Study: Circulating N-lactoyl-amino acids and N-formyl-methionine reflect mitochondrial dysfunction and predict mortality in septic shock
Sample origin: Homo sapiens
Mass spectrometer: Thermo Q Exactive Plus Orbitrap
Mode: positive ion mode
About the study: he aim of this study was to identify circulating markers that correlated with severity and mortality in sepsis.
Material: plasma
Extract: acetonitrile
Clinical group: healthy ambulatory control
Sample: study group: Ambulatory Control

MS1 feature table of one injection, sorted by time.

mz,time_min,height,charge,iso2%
155.107,1.45,4.6e5,-,-
253.216,1.45,2.1e5,-,-
313.143,1.46,3.9e5,-,-
142.123,1.46,3.7e5,-,-
169.086,1.46,2.9e5,-,-
183.102,1.46,2.9e5,-,-
610.504,1.46,2.8e5,-,-
593.477,1.46,2.4e5,-,-
128.107,1.46,1.8e5,-,-
209.154,1.46,1.5e5,-,-
122.097,1.46,1.3e5,-,-
93.021,1.46,1.2e5,-,-
80.049,1.48,8.5e5,-,-
363.217,1.48,8.0e5,-,-
92.731,1.48,6.8e5,-,-
816.590,1.48,6.5e5,-,-
780.587,1.48,6.0e5,1,-
764.559,1.48,5.4e5,-,-
828.551,1.48,4.5e5,-,-
858.599,1.48,4.3e5,-,-
848.652,1.48,4.1e5,-,-
85.173,1.48,3.9e5,-,-
840.621,1.48,3.9e5,-,-
846.637,1.48,3.7e5,-,-
87.398,1.48,3.7e5,-,-
860.616,1.48,3.3e5,-,-
92.843,1.48,3.2e5,-,-
325.249,1.48,3.2e5,-,-
872.652,1.48,1.9e5,-,-
88.399,1.48,1.7e5,-,-
90.176,1.50,8.5e5,-,-
750.544,1.50,7.5e5,1,-
748.526,1.50,5.1e5,1,-
88.288,1.50,3.7e5,-,-
776.559,1.50,3.0e5,-,-
195.639,1.50,2.9e5,-,-
850.670,1.50,1.8e5,1,-
92.955,1.50,1.4e5,-,-
251.185,1.50,1.2e5,-,-
724.526,1.52,5.1e5,1,-
752.559,1.52,4.4e5,1,-
752.523,1.52,3.3e5,1,-
184.067,1.52,3.0e5,-,-
764.522,1.54,7.6e5,1,-
189.639,1.54,6.2e5,-,-
86.726,1.54,6.1e5,-,-
766.538,1.54,4.4e5,1,-
90.289,1.54,3.2e5,-,-
83.836,1.54,2.3e5,-,-
189.890,1.54,1.8e5,-,-
82.506,1.54,1.7e5,-,-
90.400,1.54,1.7e5,-,-
788.560,1.54,1.6e5,-,-
86.095,1.54,1.3e5,-,-
746.604,1.56,8.5e5,1,-
81.169,1.56,7.4e5,-,-
728.522,1.56,7.3e5,1,-
742.538,1.56,6.5e5,1,-
81.393,1.56,6.0e5,-,-
718.573,1.56,5.9e5,-,-
124.999,1.56,5.5e5,-,-
87.621,1.56,3.4e5,-,-
81.280,1.56,3.1e5,-,-
431.315,1.56,2.9e5,-,-
84.730,1.56,2.8e5,-,-
82.726,1.56,2.7e5,-,-
81.504,1.56,2.5e5,-,-
85.841,1.56,2.5e5,-,-
740.560,1.56,2.2e5,-,-
717.561,1.56,1.7e5,-,-
85.952,1.56,1.1e5,-,-
175.086,1.58,8.0e5,-,-
130.065,1.58,7.7e5,1,-
720.553,1.58,7.2e5,1,-
740.523,1.58,4.9e5,1,-
716.523,1.58,4.6e5,1,-
718.537,1.58,4.1e5,1,-
702.507,1.58,3.2e5,1,-
98.983,1.58,3.1e5,-,-
135.101,1.58,2.8e5,-,-
692.522,1.58,1.5e5,-,-
78.502,1.58,1.5e5,-,-
721.592,1.58,1.5e5,-,-
140.010,1.58,1.3e5,-,-
678.506,1.60,8.2e5,1,-
125.000,1.60,6.8e5,-,-
329.232,1.60,4.6e5,-,-
774.563,1.60,4.5e5,1,-
776.580,1.60,4.5e5,-,-
332.331,1.60,4.4e5,-,-
650.476,1.60,2.3e5,-,-
595.492,1.60,1.7e5,-,-
146.060,1.60,1.5e5,-,-
185.076,1.60,1.5e5,-,-
727.574,1.62,9.3e5,-,-
436.254,1.62,5.1e5,-,-
717.589,1.62,4.2e5,-,-
904.590,1.62,3.7e5,1,-
787.663,1.62,3.3e5,-,-
799.668,1.62,3.3e5,1,-
627.534,1.62,2.8e5,-,-
221.092,1.62,2.5e5,-,-
386.326,1.62,2.2e5,-,-
725.558,1.62,2.0e5,-,-
81.064,1.62,1.9e5,-,-
803.604,1.62,1.9e5,-,-
808.641,1.62,1.8e5,-,-
779.605,1.62,1.7e5,-,-
594.484,1.62,1.5e5,-,-
100.111,1.62,1.1e5,-,-
87.622,1.62,1.0e5,-,-
114.091,1.64,9.3e5,-,-
394.295,1.64,7.4e5,-,-
816.620,1.64,6.9e5,1,-
517.331,1.64,6.5e5,-,-
500.304,1.64,5.4e5,-,-
464.283,1.64,3.5e5,-,-
506.360,1.64,2.6e5,-,-
818.638,1.64,2.3e5,-,-
482.294,1.64,1.8e5,-,-
552.402,1.64,1.8e5,-,-
239.164,1.64,1.6e5,-,-
842.638,1.64,1.6e5,-,-
157.076,1.64,1.4e5,-,-
285.123,1.64,1.3e5,-,-
315.160,1.64,1.2e5,-,-
572.371,1.66,7.5e5,1,-
550.387,1.66,5.8e5,1,-
199.001,1.66,2.6e5,-,-
466.329,1.66,2.5e5,-,-
581.239,1.66,1.6e5,-,-
284.115,1.66,1.4e5,-,-
176.090,1.66,1.3e5,-,-
365.232,1.66,1.3e5,-,-
841.624,1.66,8.5e4,-,-
583.255,1.68,8.7e5,1,-
299.139,1.68,8.6e5,1,-
358.295,1.68,6.3e5,-,-
536.371,1.68,2.2e5,-,-
844.654,1.68,1.8e5,1,-
85.028,1.68,1.7e5,-,-
283.108,1.68,9.5e4,-,-
582.423,1.70,5.4e5,-,-
580.409,1.70,3.6e5,1,-
242.154,1.70,3.2e5,-,-
566.322,1.70,3.1e5,-,-
86.096,1.70,2.9e5,-,-
602.392,1.70,2.4e5,-,-
530.322,1.70,9.4e4,-,-
71.072,1.70,8.2e4,-,-
104.107,1.72,9.4e5,-,-
578.392,1.72,9.0e5,1,-
508.376,1.72,8.7e5,1,-
356.279,1.72,8.1e5,-,-
528.310,1.72,6.5e5,-,-
366.264,1.72,6.3e5,1,-
98.984,1.72,5.3e5,-,-
312.159,1.72,4.3e5,-,-
438.297,1.72,3.5e5,-,-
497.373,1.72,3.4e5,-,-
302.215,1.72,3.2e5,-,-
130.083,1.72,2.3e5,-,-
280.263,1.72,8.2e4,-,-
478.330,1.74,4.7e5,-,-
124.083,1.74,4.7e5,-,-
496.710,1.74,3.0e5,-,-
104.104,1.74,2.2e5,-,-
124.334,1.74,1.4e5,-,-
214.089,1.74,8.0e4,-,-
93.021,1.74,7.1e4,-,-
504.309,1.76,4.0e5,1,-
135.080,1.76,8.8e4,-,-
506.325,1.76,7.5e4,-,-
516.307,1.78,1.9e5,-,-
492.308,1.78,1.4e5,-,-
132.102,1.78,1.1e5,-,-
326.174,1.80,9.5e5,1,-
436.254,1.80,4.0e5,-,-
500.276,1.80,2.1e5,-,-
964.643,1.80,1.3e5,-,-
195.113,1.80,1.2e5,-,-
192.105,1.80,1.1e5,-,-
815.690,1.80,1.1e5,-,-
728.578,1.80,8.6e4,-,-
706.586,1.80,7.3e4,-,-
98.060,1.80,6.0e4,-,-
172.087,1.80,4.5e4,-,-
424.342,1.82,5.9e5,1,-
904.590,1.82,1.9e5,1,-
144.102,1.82,1.8e5,-,-
758.625,1.82,1.8e5,-,-
175.034,1.82,1.0e5,-,-
102.055,1.82,6.4e4,-,-
408.311,1.82,5.6e4,-,-
85.040,1.82,5.2e4,-,-
398.326,1.84,9.8e5,1,-
181.072,1.84,6.9e5,-,-
396.311,1.84,6.8e5,1,-
102.091,1.84,4.7e5,-,-
199.144,1.84,4.4e5,1,-
